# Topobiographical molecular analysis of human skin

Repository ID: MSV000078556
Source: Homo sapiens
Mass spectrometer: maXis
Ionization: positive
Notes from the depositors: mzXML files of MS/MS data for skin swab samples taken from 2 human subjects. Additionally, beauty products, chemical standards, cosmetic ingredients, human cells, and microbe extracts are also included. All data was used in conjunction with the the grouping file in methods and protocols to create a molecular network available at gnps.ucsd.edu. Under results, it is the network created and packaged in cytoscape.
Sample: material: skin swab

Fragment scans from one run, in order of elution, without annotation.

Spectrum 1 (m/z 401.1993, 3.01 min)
156.0561 (22), 167.0704 (50), 190.0780 (16), 191.0863 (17), 205.0851 (31), 207.0654 (20), 208.0531 (15), 217.0847 (73), 219.0917 (21), 247.0942 (46), 272.1509 (40), 319.0928 (21), 323.1323 (26), 330.1112 (57), 331.1158 (27), 332.1217 (17), 339.1202 (20), 343.1127 (17), 351.1235 (68), 371.1505 (22), 383.1492 (100), 384.1554 (15)

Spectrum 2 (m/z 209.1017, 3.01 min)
103.0524 (26), 105.0315 (11), 111.0795 (14), 117.0342 (14), 121.0632 (28), 125.0592 (11), 131.0494 (22), 133.0284 (20), 135.0438 (19), 145.0269 (11), 149.0592 (37), 150.0595 (14), 163.0386 (12), 164.0448 (13), 166.0628 (11), 167.0302 (13), 175.0799 (13), 177.0538 (100), 181.0847 (15), 191.0704 (61), 192.0719 (17), 193.0493 (11)

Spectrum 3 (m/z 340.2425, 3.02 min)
102.0669 (16), 105.0321 (18), 124.0792 (10), 133.0851 (100), 146.0961 (14), 155.0976 (22), 158.0873 (7), 163.0751 (29), 168.1066 (14), 177.1124 (72), 199.1239 (48), 221.1365 (71), 222.1407 (12), 243.1535 (15), 265.1633 (12), 296.1771 (9), 309.1975 (7), 318.1946 (18), 323.1883 (8), 338.1071 (14), 338.1631 (7), 338.1915 (8)

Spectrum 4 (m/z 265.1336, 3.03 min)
115.0535 (43), 117.0664 (22), 128.0600 (21), 129.1469 (20), 145.0610 (53), 156.0589 (51), 167.0996 (22), 173.0594 (92), 190.0607 (67), 203.0709 (28), 205.0843 (100), 207.0936 (23), 209.1215 (63), 217.0876 (21), 218.0975 (24), 223.0974 (22), 235.1100 (21), 245.0691 (37), 247.0983 (21), 249.1445 (76), 263.0830 (23), 263.1299 (41)

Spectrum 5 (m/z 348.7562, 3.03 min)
124.0840 (7), 133.0849 (36), 144.0764 (10), 155.0983 (11), 159.1154 (8), 164.0831 (7), 177.1135 (21), 185.1151 (95), 188.1037 (12), 199.1264 (34), 210.1127 (10), 221.1379 (40), 232.1313 (6), 243.1487 (20), 254.1427 (6), 302.2042 (6), 331.2245 (8), 333.2119 (7), 340.2086 (100), 340.7121 (38), 341.2090 (15), 347.1484 (7)

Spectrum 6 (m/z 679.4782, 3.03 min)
133.0855 (95), 150.0620 (16), 177.1124 (100), 178.1191 (17), 183.8165 (22), 217.0786 (26), 221.1368 (50), 253.0610 (16), 265.1066 (26), 265.1640 (41), 309.1910 (25), 337.1125 (20), 337.1586 (16), 338.1231 (23), 353.2182 (48), 365.1345 (73), 415.2550 (20), 486.3010 (19), 573.3625 (20), 591.3494 (17), 617.9907 (17), 645.2078 (17)

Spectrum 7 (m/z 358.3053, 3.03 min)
105.0332 (16), 125.0983 (10), 133.0869 (35), 137.0601 (13), 144.0745 (25), 163.0757 (100), 164.0773 (13), 166.0897 (16), 171.1003 (21), 177.1156 (16), 180.0939 (11), 188.1012 (14), 199.0150 (10), 199.1808 (93), 200.1822 (12), 221.1395 (15), 227.1748 (94), 228.1750 (19), 245.1862 (47), 246.1916 (12), 294.1887 (17), 343.1073 (13)

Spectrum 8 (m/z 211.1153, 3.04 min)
105.0303 (69), 105.0719 (67), 109.1016 (80), 113.0940 (44), 121.1011 (46), 125.0583 (48), 133.0990 (100), 134.1011 (44), 135.1183 (43), 137.0943 (72), 140.0346 (43), 141.0600 (46), 149.0941 (46), 151.1115 (43), 151.1453 (46), 163.0738 (43), 167.1099 (43), 167.1433 (50), 177.0580 (63), 193.1605 (48), 197.0089 (44), 209.1558 (72)

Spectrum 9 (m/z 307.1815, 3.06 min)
97.0612 (40), 121.0682 (37), 123.0364 (38), 124.1195 (40), 128.0668 (40), 128.1028 (40), 132.1010 (37), 133.1038 (52), 159.1055 (43), 193.1488 (40), 205.1568 (42), 211.0655 (38), 216.1071 (38), 235.1121 (38), 245.0714 (50), 251.1226 (38), 258.1375 (38), 289.1391 (55), 292.1071 (40), 301.1440 (45), 305.1353 (100), 305.1859 (40)

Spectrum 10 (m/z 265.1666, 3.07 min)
102.0437 (25), 103.0470 (17), 115.0534 (49), 117.0687 (29), 128.0627 (26), 145.0672 (45), 147.0786 (17), 156.0615 (17), 168.1087 (17), 190.0577 (37), 203.0699 (22), 205.0855 (88), 206.0969 (31), 209.1161 (100), 210.1208 (21), 211.1233 (17), 217.0845 (43), 224.1086 (17), 249.1134 (45), 249.1445 (50), 259.0903 (17), 263.1280 (28)

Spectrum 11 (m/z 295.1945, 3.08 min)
83.9662 (1), 91.0552 (1), 93.0448 (3), 105.0691 (1), 121.0388 (21), 122.0413 (2), 133.0638 (6), 139.0488 (4), 140.0535 (2), 157.1199 (3), 160.9905 (1), 168.1138 (1), 181.0477 (2), 186.0716 (1), 194.1144 (1), 213.1666 (1), 221.2033 (1), 235.1334 (1), 277.1550 (100), 278.1584 (20), 279.1588 (3), 285.1822 (1)

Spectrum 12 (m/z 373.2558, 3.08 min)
102.0669 (19), 107.0821 (12), 109.1014 (13), 110.1015 (11), 119.0856 (18), 123.1180 (8), 133.0859 (50), 134.0902 (10), 135.1159 (25), 144.0770 (24), 146.0927 (17), 155.0980 (9), 166.0915 (19), 175.1488 (13), 177.1111 (50), 188.1037 (11), 193.1586 (43), 194.1596 (13), 209.1530 (10), 211.1684 (100), 212.1722 (8), 221.1343 (15)

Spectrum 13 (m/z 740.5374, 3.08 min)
107.0488 (12), 133.0864 (30), 177.1153 (13), 178.1183 (8), 178.1406 (7), 181.0530 (6), 221.1352 (8), 309.1896 (11), 317.1772 (6), 333.0819 (6), 353.2155 (21), 397.2426 (7), 409.2127 (10), 415.2457 (8), 429.1445 (6), 441.2681 (6), 464.2249 (6), 490.2408 (6), 529.8161 (6), 723.4348 (100), 724.4359 (41), 725.4415 (12)

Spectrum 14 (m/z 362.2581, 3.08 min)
105.0349 (23), 124.0797 (11), 133.0856 (100), 146.0956 (13), 155.0994 (57), 163.0759 (33), 164.0817 (11), 175.0956 (9), 177.1115 (84), 199.1245 (46), 221.1369 (80), 222.1370 (10), 243.1514 (32), 265.1641 (24), 283.1700 (5), 309.1971 (6), 310.1938 (5), 318.1951 (19), 327.2061 (6), 340.2103 (9), 343.1536 (6), 360.1829 (6)

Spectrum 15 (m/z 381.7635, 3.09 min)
133.0846 (19), 177.1098 (5), 183.0802 (5), 188.1031 (7), 210.1170 (13), 218.0964 (6), 221.1400 (9), 232.1297 (13), 233.0696 (5), 254.1428 (7), 265.1623 (7), 277.0970 (5), 359.1798 (7), 362.2204 (46), 362.7232 (19), 363.2215 (12), 370.7357 (28), 371.2371 (27), 373.2125 (100), 373.7149 (30), 374.2153 (12), 380.2219 (7)

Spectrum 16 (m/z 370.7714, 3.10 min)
102.0663 (17), 133.0844 (40), 177.1111 (24), 188.1022 (21), 199.1251 (43), 209.1489 (15), 210.1158 (14), 211.1680 (15), 219.1194 (13), 221.1361 (28), 232.1299 (15), 243.1539 (17), 254.1436 (16), 265.1623 (15), 333.2014 (15), 351.1983 (12), 355.1643 (12), 362.2209 (100), 362.7260 (45), 363.2128 (12), 368.2133 (15), 369.2160 (14)

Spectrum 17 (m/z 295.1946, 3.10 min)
95.0889 (4), 99.0432 (4), 121.0387 (18), 122.0415 (6), 136.1212 (5), 139.0515 (5), 143.0863 (4), 181.0851 (4), 182.0979 (4), 183.0651 (4), 183.7949 (4), 185.0640 (4), 194.0534 (4), 203.1086 (4), 238.9016 (4), 245.0907 (4), 259.1447 (5), 277.1523 (100), 278.1560 (17), 279.1591 (7), 283.0841 (4), 285.1418 (5)

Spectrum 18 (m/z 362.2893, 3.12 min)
105.0334 (30), 106.0374 (17), 109.0976 (10), 149.0964 (9), 149.1305 (9), 163.0751 (79), 164.0773 (18), 175.1492 (10), 183.1432 (9), 191.1396 (10), 214.1387 (9), 215.1806 (14), 233.1862 (23), 238.0778 (17), 251.1995 (47), 252.2042 (9), 280.2256 (18), 308.2158 (56), 309.2271 (10), 324.2225 (10), 326.2319 (100), 344.2419 (10)

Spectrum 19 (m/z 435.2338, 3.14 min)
104.9856 (20), 106.0675 (22), 107.0496 (100), 121.0400 (55), 125.0617 (24), 139.0518 (55), 145.0164 (22), 163.0253 (30), 185.1425 (22), 189.0452 (27), 233.0726 (25), 251.0736 (31), 263.0924 (21), 267.1234 (24), 345.1626 (21), 359.1024 (24), 392.1752 (20), 403.2063 (38), 403.7082 (37), 414.1986 (60), 414.7064 (30), 419.1940 (25)

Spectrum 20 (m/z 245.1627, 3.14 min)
93.0667 (13), 95.0870 (13), 105.0692 (19), 111.1162 (14), 116.0620 (14), 121.1006 (41), 135.1160 (10), 140.1170 (11), 145.0996 (9), 163.1101 (10), 164.1120 (14), 181.1215 (26), 184.1402 (12), 185.1166 (15), 191.1081 (14), 198.1844 (34), 209.1167 (23), 211.1350 (9), 217.1139 (10), 219.0909 (12), 227.1270 (100), 228.1406 (17)

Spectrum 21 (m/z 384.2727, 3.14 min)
102.0661 (23), 124.0786 (14), 133.0860 (100), 134.0887 (12), 146.0932 (14), 155.0997 (58), 177.1127 (85), 190.1157 (8), 195.1154 (12), 199.1249 (92), 221.1370 (81), 222.1431 (15), 223.0663 (10), 239.1463 (11), 243.1532 (39), 265.1630 (44), 296.6855 (8), 309.1919 (22), 327.1970 (9), 344.0537 (8), 362.2202 (13), 382.2220 (11)

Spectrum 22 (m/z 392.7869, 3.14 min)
133.0859 (30), 144.0747 (19), 155.0999 (7), 166.0843 (9), 177.1110 (27), 188.1039 (13), 199.1249 (17), 210.1159 (10), 221.1381 (25), 233.1631 (7), 243.1528 (11), 254.1402 (9), 265.1636 (16), 276.1591 (6), 298.1690 (6), 340.2114 (10), 373.2056 (6), 384.2347 (100), 384.7356 (29), 385.2355 (12), 385.7373 (6), 390.2258 (7)

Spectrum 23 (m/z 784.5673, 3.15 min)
131.0679 (8), 133.0838 (36), 133.1039 (10), 171.0345 (9), 177.1095 (15), 179.1074 (8), 221.1376 (17), 229.0993 (9), 265.1626 (10), 291.1336 (25), 309.1421 (32), 321.1719 (12), 353.2175 (31), 410.0783 (9), 437.1997 (10), 441.2745 (9), 597.9254 (9), 655.2009 (9), 679.4383 (9), 767.4641 (100), 768.4658 (29), 770.4649 (9)

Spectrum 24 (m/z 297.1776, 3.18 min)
103.0530 (12), 105.0687 (19), 107.0493 (29), 121.0392 (24), 129.0663 (9), 133.0639 (61), 163.0752 (19), 189.0745 (10), 202.0786 (8), 216.0458 (8), 219.0782 (15), 225.0870 (13), 237.0933 (17), 238.0952 (8), 254.1693 (8), 257.2474 (13), 258.0770 (8), 277.1553 (100), 278.1594 (35), 279.1609 (9), 282.1766 (19), 295.1634 (42)

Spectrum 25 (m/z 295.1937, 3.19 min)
93.0462 (2), 94.0496 (2), 105.0691 (2), 106.0702 (2), 121.0396 (19), 122.0416 (4), 123.0783 (3), 133.0642 (3), 133.0970 (2), 139.0511 (2), 163.0769 (2), 201.0651 (2), 201.1243 (2), 237.0907 (4), 240.1555 (2), 275.1993 (2), 277.1540 (100), 278.1567 (19), 279.1561 (3), 284.1624 (2), 293.1397 (3), 293.1740 (2)

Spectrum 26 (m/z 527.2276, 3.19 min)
110.0352 (3), 123.0425 (2), 125.0596 (5), 127.0383 (2), 138.0298 (2), 139.0406 (2), 140.0455 (4), 153.0543 (16), 154.0605 (6), 171.0651 (2), 181.0493 (100), 182.0521 (11), 185.0812 (20), 186.0827 (4), 199.0603 (13), 200.0604 (2), 275.0921 (2), 325.0915 (16), 326.0932 (3), 343.1024 (21), 344.1040 (6), 365.1365 (3)

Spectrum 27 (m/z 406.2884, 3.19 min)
102.0686 (18), 124.0788 (14), 133.0856 (82), 134.0909 (14), 155.0979 (40), 177.1123 (100), 178.1164 (18), 181.0504 (10), 199.1245 (61), 221.1372 (93), 222.1395 (14), 233.0873 (15), 243.1521 (98), 265.1657 (29), 266.1793 (16), 287.1774 (11), 307.1788 (11), 309.1840 (13), 353.2178 (11), 384.2290 (32), 384.7375 (13), 387.1422 (24)

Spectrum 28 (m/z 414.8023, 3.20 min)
133.0845 (23), 149.0601 (6), 166.0878 (7), 177.1097 (17), 178.1151 (7), 188.1010 (14), 199.1220 (11), 210.1169 (13), 221.1385 (18), 232.1280 (6), 233.0778 (100), 234.0814 (12), 254.1428 (13), 265.1622 (13), 284.1609 (7), 287.1781 (8), 353.2108 (8), 373.2171 (6), 384.2440 (7), 406.2480 (59), 406.7482 (24), 407.2490 (13)

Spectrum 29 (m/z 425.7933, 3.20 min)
133.0861 (17), 166.0854 (8), 177.1110 (7), 188.0997 (10), 210.1154 (15), 232.1277 (25), 251.0817 (6), 254.1425 (6), 276.1490 (15), 320.1829 (7), 406.2488 (18), 406.7455 (11), 414.7615 (40), 415.2631 (39), 415.7658 (14), 417.2377 (100), 417.7406 (32), 418.2397 (12), 423.2001 (7), 423.2754 (6), 423.7782 (10), 424.2658 (8)

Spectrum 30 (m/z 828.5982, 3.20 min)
119.0770 (22), 120.0378 (27), 129.1039 (21), 131.0769 (21), 133.0994 (21), 177.0543 (21), 181.0477 (43), 199.0543 (33), 216.1539 (21), 243.1409 (21), 281.1572 (21), 326.2088 (21), 357.1393 (21), 441.2710 (25), 466.2636 (22), 473.1568 (21), 503.2247 (26), 710.7051 (25), 811.4882 (100), 812.4871 (31), 813.4811 (25), 826.3072 (21)

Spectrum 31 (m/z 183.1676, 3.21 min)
97.0671 (6), 97.9676 (8), 100.0755 (6), 108.0762 (6), 119.0813 (7), 123.0060 (6), 125.0590 (13), 130.0206 (7), 140.0347 (6), 153.0549 (10), 154.0881 (6), 155.0659 (6), 155.1066 (6), 156.1379 (100), 157.1411 (37), 163.0266 (4), 165.0878 (7), 167.1486 (6), 181.0494 (47), 181.1174 (11)

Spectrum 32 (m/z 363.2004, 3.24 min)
105.0313 (13), 111.0436 (17), 128.0781 (11), 137.0602 (8), 155.0703 (19), 161.0941 (9), 163.0730 (24), 164.0823 (13), 173.0802 (62), 174.0818 (26), 199.0937 (13), 217.1074 (100), 218.1088 (16), 235.1158 (9), 251.1976 (20), 256.1196 (8), 267.1000 (14), 271.0775 (8), 326.2271 (10), 345.1591 (16), 346.1542 (11), 347.1889 (10)

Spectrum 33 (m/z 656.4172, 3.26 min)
129.1040 (24), 155.0697 (24), 159.1147 (27), 181.0484 (100), 186.1250 (25), 199.0582 (23), 229.1174 (19), 232.1702 (23), 325.0879 (24), 325.1972 (20), 329.1069 (31), 338.1113 (18), 340.1921 (21), 341.1904 (21), 343.0989 (89), 345.1071 (28), 477.9134 (17), 480.2112 (22), 481.7418 (22), 496.2066 (25), 569.9731 (18), 654.3587 (20)

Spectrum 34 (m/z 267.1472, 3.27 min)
100.0734 (24), 105.0712 (22), 109.0644 (23), 110.0654 (24), 125.0977 (31), 129.9094 (31), 133.0740 (25), 149.0625 (24), 150.0400 (27), 173.0922 (23), 183.1001 (24), 183.1243 (24), 191.1113 (23), 191.1808 (26), 212.1907 (25), 221.1047 (25), 227.0396 (23), 245.0478 (46), 249.1490 (47), 251.1857 (27), 254.9877 (27), 265.1381 (100)

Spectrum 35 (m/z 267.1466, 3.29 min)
115.0797 (14), 123.0897 (15), 135.0747 (22), 145.0170 (17), 147.1268 (16), 150.1034 (20), 151.0720 (16), 154.0263 (18), 160.0559 (16), 173.0442 (15), 177.1257 (15), 177.8065 (15), 179.8965 (16), 191.1049 (24), 194.0563 (18), 207.1314 (16), 223.1287 (16), 226.0010 (15), 235.0817 (15), 249.1465 (35), 265.0920 (15), 265.1373 (100)

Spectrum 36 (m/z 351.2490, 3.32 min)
110.0718 (24), 121.0618 (22), 136.0753 (22), 152.1126 (27), 159.1116 (32), 167.0304 (22), 167.1049 (25), 170.0712 (25), 193.0882 (24), 233.0528 (25), 235.0918 (23), 245.0754 (23), 245.1422 (24), 256.1164 (23), 293.1334 (33), 305.2052 (22), 333.1932 (55), 334.2009 (35), 341.1685 (25), 349.1247 (25), 349.1621 (100), 349.2002 (49)

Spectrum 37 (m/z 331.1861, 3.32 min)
105.0336 (27), 122.0301 (13), 131.0497 (12), 137.0614 (23), 146.0388 (14), 149.0600 (100), 151.0750 (26), 169.0623 (11), 189.0904 (24), 210.0638 (15), 221.0909 (15), 227.1074 (15), 253.0804 (13), 253.1234 (17), 255.1020 (13), 281.1134 (20), 284.1047 (15), 285.1087 (30), 287.1282 (73), 288.1325 (17), 299.1390 (12), 313.1443 (25)

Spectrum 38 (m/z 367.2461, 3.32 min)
109.0229 (5), 135.0841 (5), 149.0578 (7), 167.0664 (8), 172.0163 (7), 174.1613 (6), 191.1068 (5), 193.1186 (6), 218.0701 (5), 223.1021 (5), 223.1341 (5), 229.1597 (5), 237.1360 (5), 249.1449 (5), 251.1239 (38), 252.1234 (8), 309.1661 (15), 330.1277 (6), 349.1994 (8), 351.1699 (5), 365.1365 (100), 365.1947 (32)

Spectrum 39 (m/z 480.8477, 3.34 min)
124.0775 (18), 133.0863 (41), 156.0767 (12), 177.1118 (13), 181.0505 (15), 188.0987 (13), 194.0702 (11), 221.1368 (24), 243.1499 (23), 252.1593 (13), 265.1653 (25), 274.1786 (14), 401.1407 (12), 433.1724 (12), 439.7604 (15), 459.2835 (17), 461.2599 (17), 472.2853 (100), 472.7839 (26), 473.7844 (17), 478.2664 (12), 479.2559 (15)

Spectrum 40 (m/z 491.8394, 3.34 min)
133.0833 (40), 177.1102 (44), 190.0856 (15), 209.1183 (19), 215.1292 (17), 232.1258 (15), 265.1380 (17), 267.1534 (29), 276.1522 (16), 295.6967 (19), 298.1704 (23), 447.2451 (16), 472.2950 (28), 480.7961 (100), 481.3015 (48), 481.8044 (27), 483.2787 (91), 483.7815 (73), 484.2805 (15), 489.3132 (42), 489.8141 (21), 490.3164 (34)

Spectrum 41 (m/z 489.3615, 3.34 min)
121.0880 (16), 133.0859 (35), 177.1092 (19), 186.0835 (17), 227.1751 (22), 231.1293 (19), 233.0876 (19), 254.1423 (25), 261.1132 (22), 263.1227 (20), 265.1445 (20), 313.1658 (20), 320.6876 (17), 471.2301 (23), 480.7965 (100), 480.9025 (17), 481.2968 (56), 483.2766 (85), 483.7762 (28), 486.2650 (22), 486.3279 (23), 487.2299 (18)

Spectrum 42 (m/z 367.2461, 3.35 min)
99.0419 (5), 105.0346 (5), 153.0876 (5), 165.0524 (6), 165.1316 (5), 177.0587 (6), 179.0708 (5), 185.1116 (13), 193.1241 (8), 211.1350 (5), 222.1307 (5), 251.1269 (16), 252.1385 (9), 279.0675 (6), 291.1623 (11), 292.1459 (5), 309.1631 (12), 337.1026 (6), 338.1050 (6), 356.1820 (5), 365.1347 (100), 365.1905 (39)

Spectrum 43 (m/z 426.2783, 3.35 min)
95.0502 (19), 111.0439 (34), 120.0800 (66), 121.0289 (20), 135.0979 (22), 139.0412 (23), 173.0825 (32), 183.1352 (22), 217.1089 (21), 233.1658 (52), 251.1682 (20), 261.1445 (30), 261.1664 (24), 262.1112 (20), 263.1582 (20), 267.1516 (100), 279.1675 (44), 295.1430 (55), 297.1653 (20), 350.7653 (20), 412.2072 (25), 424.2128 (30)

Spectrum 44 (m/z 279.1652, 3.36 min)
105.0314 (27), 107.0492 (17), 117.0687 (15), 125.0583 (16), 128.0623 (23), 129.0743 (17), 131.0497 (16), 135.0771 (21), 145.0664 (15), 152.0610 (16), 157.0974 (14), 197.0558 (20), 199.0750 (14), 211.0745 (100), 212.0773 (14), 223.0732 (20), 225.0886 (86), 226.0928 (31), 232.1694 (93), 233.1729 (27), 237.0909 (72), 277.1641 (14)

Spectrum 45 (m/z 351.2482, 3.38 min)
93.0429 (46), 103.0739 (74), 127.0809 (44), 142.9984 (44), 155.0917 (47), 184.9911 (68), 185.1453 (42), 208.1066 (51), 227.1174 (47), 235.0933 (100), 236.0919 (65), 249.1071 (47), 273.1535 (42), 278.1183 (44), 293.1351 (97), 317.1403 (44), 317.1686 (49), 321.1612 (58), 327.1723 (46), 333.1818 (51), 349.1626 (51), 349.2004 (54)

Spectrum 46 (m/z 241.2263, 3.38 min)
93.0698 (19), 103.0531 (23), 123.0783 (18), 123.1167 (30), 124.0420 (23), 124.1195 (23), 143.1079 (29), 152.0634 (19), 163.0726 (60), 164.0755 (19), 175.0809 (18), 176.0741 (20), 181.1265 (18), 198.1465 (26), 205.1598 (36), 207.1010 (23), 220.1066 (18), 225.1488 (23), 232.1430 (23), 235.0512 (20), 239.0900 (100), 239.1243 (40)

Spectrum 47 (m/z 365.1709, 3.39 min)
95.0812 (55), 99.0408 (50), 107.0847 (64), 165.0932 (57), 175.0493 (52), 183.1083 (68), 191.0682 (61), 194.0591 (57), 197.0481 (61), 223.1376 (61), 231.1232 (66), 239.1261 (55), 249.1479 (57), 251.1268 (100), 290.1192 (64), 291.1870 (55), 309.1635 (68), 317.1615 (52), 345.2386 (57), 350.1920 (59), 363.1774 (80), 363.2336 (59)

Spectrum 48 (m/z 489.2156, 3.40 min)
119.0021 (12), 124.0508 (10), 139.0036 (9), 145.0155 (100), 154.0930 (10), 163.0283 (46), 166.9994 (9), 169.0187 (16), 181.0382 (14), 189.1464 (9), 207.0485 (9), 246.0879 (9), 251.0801 (24), 255.0524 (10), 273.0656 (17), 291.0784 (15), 306.1575 (9), 325.1303 (10), 361.1120 (12), 475.8205 (10), 479.3009 (10), 486.8656 (9)

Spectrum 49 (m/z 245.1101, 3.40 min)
100.9958 (4), 103.0672 (4), 111.0828 (5), 124.0485 (4), 126.0430 (9), 133.0522 (8), 138.0418 (4), 141.0671 (5), 145.0146 (13), 146.0243 (4), 151.1087 (4), 163.0284 (17), 168.0494 (4), 173.0392 (6), 181.0130 (4), 181.0615 (100), 183.0571 (6), 185.0133 (4), 209.1511 (22), 213.0954 (4), 225.0753 (5), 229.1204 (5)

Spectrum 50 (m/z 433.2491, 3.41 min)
107.0489 (25), 108.0493 (14), 113.0576 (28), 121.0377 (25), 127.0755 (13), 139.0482 (14), 155.0703 (100), 156.0796 (14), 159.1190 (14), 173.0776 (26), 181.0638 (16), 217.1060 (39), 233.0734 (74), 245.0828 (25), 263.1366 (14), 280.0814 (14), 304.1430 (14), 307.1743 (17), 345.2422 (14), 389.1786 (53), 390.1832 (22), 417.1745 (29)

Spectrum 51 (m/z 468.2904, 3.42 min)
101.0604 (6), 111.0433 (12), 127.0747 (4), 129.0543 (4), 137.0595 (3), 155.0694 (19), 173.0811 (24), 217.1073 (100), 218.1102 (11), 235.1165 (19), 261.1340 (13), 262.1357 (2), 323.1694 (20), 324.1761 (5), 345.1525 (13), 389.1804 (8), 390.1819 (2), 433.2066 (82), 434.2111 (17), 435.2149 (5), 451.2135 (11), 452.2177 (2)

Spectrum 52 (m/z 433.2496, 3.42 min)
105.0682 (13), 107.0491 (43), 121.0392 (49), 133.0856 (15), 134.9362 (10), 145.0960 (9), 155.0693 (28), 181.0612 (10), 217.1080 (16), 220.1450 (10), 223.0925 (43), 233.0787 (100), 234.0818 (19), 249.0727 (11), 261.1287 (11), 272.1740 (13), 307.1674 (13), 331.1147 (10), 400.2491 (10), 417.1806 (43), 418.1855 (21), 431.2643 (15)

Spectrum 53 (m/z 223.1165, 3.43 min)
91.0571 (62), 100.9926 (65), 101.0625 (59), 111.0733 (100), 125.0650 (88), 131.0861 (100), 135.0841 (65), 147.0807 (74), 149.0967 (68), 153.0532 (76), 178.0718 (65), 178.1302 (65), 179.1267 (68), 180.0833 (71), 184.0677 (79), 186.0935 (65), 189.1004 (62), 198.1354 (79), 203.0200 (94), 207.0963 (62), 207.1383 (85), 211.0777 (62)

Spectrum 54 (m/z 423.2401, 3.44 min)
121.0377 (7), 141.0247 (7), 144.0776 (7), 155.0448 (8), 157.0877 (7), 161.0537 (7), 177.1364 (8), 185.1210 (8), 222.7637 (8), 223.0948 (100), 224.0969 (13), 225.1085 (37), 242.1242 (7), 258.1410 (7), 265.1435 (7), 318.0936 (8), 340.7720 (7), 347.1848 (7), 367.2275 (7), 374.1064 (8), 421.1801 (16), 421.2384 (13)

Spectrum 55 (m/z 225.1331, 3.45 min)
93.0692 (17), 99.0432 (21), 105.0380 (20), 109.0300 (18), 109.1018 (17), 127.0742 (91), 127.1133 (24), 133.1012 (45), 134.1051 (16), 149.0597 (38), 151.1135 (16), 153.0899 (28), 154.0919 (20), 161.0948 (18), 173.1273 (19), 187.0712 (19), 189.0894 (20), 197.1179 (16), 207.1005 (17), 209.1536 (38), 211.0967 (17), 223.0934 (100)

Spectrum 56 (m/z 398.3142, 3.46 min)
103.0744 (93), 129.0899 (65), 133.0854 (60), 142.0788 (23), 147.1012 (100), 175.0967 (31), 183.1003 (24), 192.1334 (24), 201.1160 (25), 223.0894 (46), 225.1061 (38), 226.1088 (27), 233.0862 (29), 233.1105 (24), 234.0799 (24), 251.1386 (24), 277.1187 (24), 279.1820 (25), 297.1345 (27), 381.2472 (82), 382.2592 (42), 396.2007 (30)

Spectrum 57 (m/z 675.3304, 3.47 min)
123.0806 (14), 137.0586 (17), 147.0497 (12), 151.0392 (100), 163.0730 (15), 169.0506 (22), 181.0504 (14), 215.1291 (21), 272.1685 (11), 313.0921 (40), 331.1520 (11), 337.1062 (22), 363.1829 (14), 365.1339 (36), 415.2338 (14), 433.1680 (13), 460.6932 (12), 581.2146 (13), 599.2175 (12), 615.8624 (11), 628.2949 (13), 671.8447 (11)

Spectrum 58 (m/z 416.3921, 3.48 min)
98.1011 (57), 104.0648 (60), 105.0692 (81), 107.0904 (64), 119.0899 (67), 121.0639 (57), 131.0861 (64), 147.0786 (64), 172.0866 (55), 173.0766 (67), 192.0699 (62), 194.1588 (57), 209.0651 (64), 221.1314 (57), 233.0787 (100), 233.1172 (57), 244.1206 (57), 246.1160 (69), 264.1073 (57), 387.0927 (64), 399.1837 (57), 399.2292 (62)

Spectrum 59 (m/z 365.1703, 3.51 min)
96.9750 (24), 105.0691 (43), 109.0706 (27), 123.1180 (28), 125.1028 (28), 204.1017 (24), 214.1387 (26), 216.0779 (24), 234.0767 (26), 237.1317 (31), 243.0954 (28), 269.1231 (24), 273.1896 (26), 281.1138 (24), 285.1285 (24), 291.1734 (29), 310.2100 (28), 322.1596 (24), 329.1744 (26), 341.1719 (24), 363.1767 (47), 363.2107 (100)

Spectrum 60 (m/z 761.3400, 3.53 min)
140.0457 (10), 153.0596 (8), 155.0679 (6), 181.0487 (100), 182.0508 (8), 191.0692 (6), 199.0579 (8), 235.0962 (7), 236.1029 (6), 239.0554 (6), 247.0865 (6), 265.1095 (6), 266.1071 (7), 325.0926 (7), 343.1032 (38), 344.1024 (15), 369.1395 (7), 383.1498 (8), 401.1628 (14), 421.1999 (7), 599.3687 (6), 745.3440 (7)

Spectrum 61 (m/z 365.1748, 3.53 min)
135.0817 (41), 141.0884 (47), 151.0403 (46), 154.0831 (44), 163.1116 (44), 189.1273 (51), 195.0979 (86), 203.1218 (42), 205.0829 (41), 209.0628 (42), 218.1728 (44), 231.1837 (41), 233.1833 (42), 243.0946 (54), 258.1728 (44), 309.1989 (73), 326.2316 (59), 341.1867 (46), 349.1961 (53), 363.1786 (100), 363.2121 (86), 363.2695 (42)

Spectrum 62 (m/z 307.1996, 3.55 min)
103.0545 (8), 107.0497 (48), 131.0493 (100), 132.0515 (11), 133.0632 (17), 135.1163 (12), 147.0797 (19), 151.1087 (8), 159.0796 (30), 161.0976 (8), 171.0761 (12), 173.0965 (32), 175.1203 (11), 187.1121 (21), 189.1295 (24), 193.1212 (10), 197.1340 (8), 199.1112 (9), 213.1265 (22), 247.2090 (8), 255.1649 (11), 291.1945 (16)

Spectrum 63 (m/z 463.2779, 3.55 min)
107.0486 (100), 129.0701 (13), 131.0473 (32), 145.0634 (20), 147.0814 (21), 157.0665 (17), 171.0798 (16), 173.0579 (16), 187.1130 (22), 189.1279 (14), 197.0592 (14), 213.1265 (21), 255.1377 (13), 283.1665 (54), 307.1679 (77), 308.1686 (35), 331.1674 (17), 349.1804 (75), 373.1787 (46), 391.1868 (16), 392.1909 (14), 409.1963 (25)
